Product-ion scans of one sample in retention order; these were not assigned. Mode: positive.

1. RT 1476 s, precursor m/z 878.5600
         m/z    abundance
     184.004           15
     286.997           10
     492.381            5
     510.417           43
     594.362           20
     600.566            5
     618.539           10
     619.599            4
     621.577            6
     622.968            4
     640.509            9
     641.632            6
     666.392            6
     693.569           10
     712.453           23
     731.475            5
     748.860            8
     749.560           11
     760.517            4
     818.741            5
     819.741            9
     822.482            5
     842.710           13
     843.648           10
     844.733            8
     850.668            7
     860.603          100
     861.638           20

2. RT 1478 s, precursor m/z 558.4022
         m/z    abundance
     242.241            5
     270.323           30
     271.184           23
     272.293            6
     288.199           14
     297.142            8
     298.235           27
     299.206           27
     316.347            6
     332.381            7
     370.374            8
     417.290           15
     469.240           28
     484.334            6
     485.351           17
     496.568            5
     498.403            5
     501.320            7
     502.304           55
     512.447           10
     520.398           15
     522.346           36
     523.400            6
     530.460            5
     540.355          100
     541.359           43
     549.367           13
     549.969            8

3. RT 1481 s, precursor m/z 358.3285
         m/z    abundance
      87.041           11
     270.165            6
     272.252           37
     298.278          100
     302.167           14
     340.174           14

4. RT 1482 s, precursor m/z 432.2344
         m/z    abundance
     166.043            4
     171.149            6
     172.117            6
     270.282            8
     271.250            6
     298.325            8
     299.272           16
     311.295           41
     312.332            4
     316.222            4
     320.890           21
     321.947            5
     322.888           16
     342.120            4
     343.145            7
     343.995           14
     361.395            9
     372.240            4
     375.202           20
     376.255           37
     386.353            7
     396.350            7
     397.254            6
     404.353            7
     413.406           16
     414.295           63
     415.223          100
     423.075            5

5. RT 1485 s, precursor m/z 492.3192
         m/z    abundance
     210.114            9
     249.075            8
     270.224           38
     338.312           20
     435.247            7
     436.240           41
     473.429            4
     474.354          100
     475.303           90
     483.570            4

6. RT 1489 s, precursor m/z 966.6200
         m/z    abundance
     259.130           17
     489.315            6
     527.407            9
     545.371           21
     583.403            7
     597.396            8
     637.501           17
     639.535           23
     725.382            8
     729.420            8
     747.439           10
     763.425           15
     781.407           29
     785.515           45
     803.544           40
     819.520           40
     837.469           34
     841.598           90
     859.476           41
     875.568           26
     893.362            9
     897.646          100
     903.669            8
     915.729           19
     930.592           10
     931.707           63
     948.590           14
     949.592            8

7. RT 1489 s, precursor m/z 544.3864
         m/z    abundance
     184.091           10
     270.286            6
     383.199            6
     401.253            6
     432.210            7
     470.347            5
     484.457            4
     485.359            6
     487.305           17
     488.304          100
     497.364            5
     498.426            5
     508.356            6
     509.345           16
     525.444            9
     526.397           54
     527.341           29

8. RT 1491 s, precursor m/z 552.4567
         m/z    abundance
     298.287          100
     316.300            7
     534.451           35

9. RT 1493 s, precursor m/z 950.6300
         m/z    abundance
     417.471            5
     475.321            6
     476.316            8
     690.530            7
     765.514            7
     807.519            4
     821.557           11
     890.733           10
     894.694            4
     897.518            5
     915.723            7
     932.685           28
     933.734          100
     950.629           15

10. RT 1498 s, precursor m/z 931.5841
         m/z    abundance
     283.072           11
     286.971           20
     583.399            5
     639.550           25
     649.593            5
     671.510          100
     673.606            9
     833.568            6
     875.485           16
     887.671            6
     895.726            5
     899.612            5
     901.587            4
     902.624           19
     913.648           49
     914.659            9

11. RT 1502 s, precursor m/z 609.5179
         m/z    abundance
     141.061           12
     155.103           17
     169.075           19
     183.181            9
     185.070            6
     199.163            6
     213.078            6
     225.162           36
     239.131            6
     263.236           24
     265.099            7
     281.238          100
     285.138            8
     293.167           19
     311.223           10
     321.185           55
     322.174           18
     355.155           13
     365.303            9
     367.260           18
     369.269           19
     497.398            7
     535.224            5
     553.314           37
     573.389           18
     590.733            6
     591.509           36
     592.420           14

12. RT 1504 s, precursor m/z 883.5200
         m/z    abundance
     282.987           53
     601.555           25
     623.523          100
     624.207            4
     641.573            6
     865.634            5

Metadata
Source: Homo sapiens
MS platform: LTQ Orbitrap Velos
Preparation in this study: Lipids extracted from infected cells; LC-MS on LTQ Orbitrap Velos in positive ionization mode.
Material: cells
Dose: MOI 5
Method: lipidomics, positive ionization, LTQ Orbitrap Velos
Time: 24 h post-infection
Strain: 2B4
Treatment: mock infection
Title: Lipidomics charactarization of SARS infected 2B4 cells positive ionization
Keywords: proteomics
